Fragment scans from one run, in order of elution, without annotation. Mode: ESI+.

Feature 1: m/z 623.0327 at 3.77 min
|mass|Intensity|
|-----|-----|
|289.9258|0.040|
|331.9389|0.088|
|351.9482|0.075|
|393.9593|0.156|
|413.9687|0.100|
|415.9650|0.112|
|455.9820|0.141|
|457.9763|0.041|
|475.9876|0.192|
|477.9840|0.330|
|540.0032|0.795|
|541.0054|0.096|
|558.0145|0.307|
|623.0315|1.000|

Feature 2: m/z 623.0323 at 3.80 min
|mass|Intensity|
|-----|-----|
|331.9404|0.083|
|351.9460|0.063|
|393.9602|0.169|
|413.9659|0.107|
|415.9652|0.116|
|455.9796|0.137|
|457.9767|0.043|
|475.9883|0.202|
|477.9829|0.287|
|478.9854|0.043|
|540.0030|0.815|
|541.0068|0.085|
|558.0154|0.280|
|623.0331|1.000|

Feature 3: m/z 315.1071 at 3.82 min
|mass|Intensity|
|-----|-----|
|98.9317|0.441|
|104.9906|0.330|
|116.9468|0.372|
|134.9596|0.419|
|149.0261|1.000|
|150.0305|0.176|
|152.9726|0.238|
|176.9607|0.327|
|194.9726|0.892|
|196.9814|0.063|
|197.9488|0.089|
|212.9846|0.430|
|214.9938|0.094|
|215.9597|0.071|

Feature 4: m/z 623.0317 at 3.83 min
|mass|Intensity|
|-----|-----|
|289.9250|0.043|
|331.9380|0.065|
|351.9500|0.058|
|393.9606|0.133|
|413.9678|0.088|
|415.9619|0.080|
|455.9810|0.146|
|457.9770|0.042|
|475.9893|0.153|
|477.9850|0.276|
|540.0034|0.792|
|541.0062|0.098|
|558.0146|0.228|
|623.0320|1.000|

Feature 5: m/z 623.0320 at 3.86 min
|mass|Intensity|
|-----|-----|
|289.9248|0.048|
|331.9408|0.104|
|351.9495|0.082|
|393.9608|0.137|
|413.9670|0.107|
|415.9634|0.113|
|455.9806|0.140|
|457.9737|0.048|
|475.9872|0.155|
|477.9826|0.358|
|540.0022|0.833|
|541.0056|0.089|
|558.0137|0.321|
|623.0326|1.000|

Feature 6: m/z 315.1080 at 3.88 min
|mass|Intensity|
|-----|-----|
|98.9307|0.365|
|104.9900|0.209|
|109.0618|0.054|
|116.9454|0.356|
|119.9230|0.047|
|134.9600|0.292|
|149.0248|1.000|
|150.0269|0.059|
|152.9728|0.283|
|176.9598|0.188|
|194.9736|0.790|
|212.9860|0.517|
|214.9961|0.091|
|215.9572|0.081|

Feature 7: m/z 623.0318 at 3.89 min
|mass|Intensity|
|-----|-----|
|331.9401|0.075|
|351.9479|0.039|
|353.9430|0.044|
|393.9591|0.110|
|413.9670|0.102|
|415.9633|0.115|
|455.9805|0.116|
|475.9902|0.143|
|477.9835|0.295|
|478.9841|0.046|
|540.0045|0.720|
|541.0076|0.088|
|558.0155|0.278|
|623.0316|1.000|

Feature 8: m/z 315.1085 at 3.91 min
|mass|Intensity|
|-----|-----|
|98.9315|0.481|
|101.9049|0.081|
|104.9906|0.449|
|105.9947|0.072|
|116.9460|0.490|
|134.9616|0.401|
|149.0255|1.000|
|150.0288|0.198|
|152.9753|0.160|
|176.9600|0.358|
|178.9709|0.073|
|194.9733|0.809|
|212.9847|0.538|
|215.9592|0.281|

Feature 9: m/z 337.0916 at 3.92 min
|mass|Intensity|
|-----|-----|
|101.9062|0.260|
|110.0303|0.050|
|116.9452|0.051|
|119.9203|0.162|
|134.9624|0.078|
|137.9350|0.149|
|155.9478|0.235|
|173.9613|0.055|
|179.9342|0.132|
|197.9467|0.541|
|200.9348|0.090|
|215.9606|1.000|
|292.9669|0.081|
|337.0931|0.105|

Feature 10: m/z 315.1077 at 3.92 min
|mass|Intensity|
|-----|-----|
|98.9309|0.444|
|101.9071|0.057|
|104.9905|0.439|
|116.9455|0.250|
|134.9601|0.248|
|149.0257|0.963|
|152.9744|0.239|
|170.9288|0.051|
|174.9211|0.065|
|176.9606|0.282|
|178.9942|0.059|
|190.9367|0.061|
|194.9727|1.000|
|212.9855|0.457|

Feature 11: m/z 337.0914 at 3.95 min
|mass|Intensity|
|-----|-----|
|101.9062|0.177|
|119.9214|0.134|
|134.9598|0.061|
|137.9357|0.092|
|155.9474|0.135|
|179.9339|0.144|
|194.9740|0.058|
|197.9479|0.380|
|212.9860|0.063|
|215.9604|1.000|
|216.9646|0.054|
|217.9569|0.049|
|292.9633|0.058|
|337.0913|0.097|

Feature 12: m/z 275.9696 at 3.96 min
|mass|Intensity|
|-----|-----|
|91.0084|0.417|
|105.0275|0.523|
|117.0297|0.651|
|129.0323|0.235|
|155.0525|0.425|
|178.0479|0.315|
|179.0559|0.373|
|191.0577|1.000|
|192.0640|0.223|
|203.0593|0.270|
|204.0669|0.303|
|205.0750|0.540|
|218.0847|0.767|
|233.1097|0.902|

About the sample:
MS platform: impact HD
Run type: blank
Data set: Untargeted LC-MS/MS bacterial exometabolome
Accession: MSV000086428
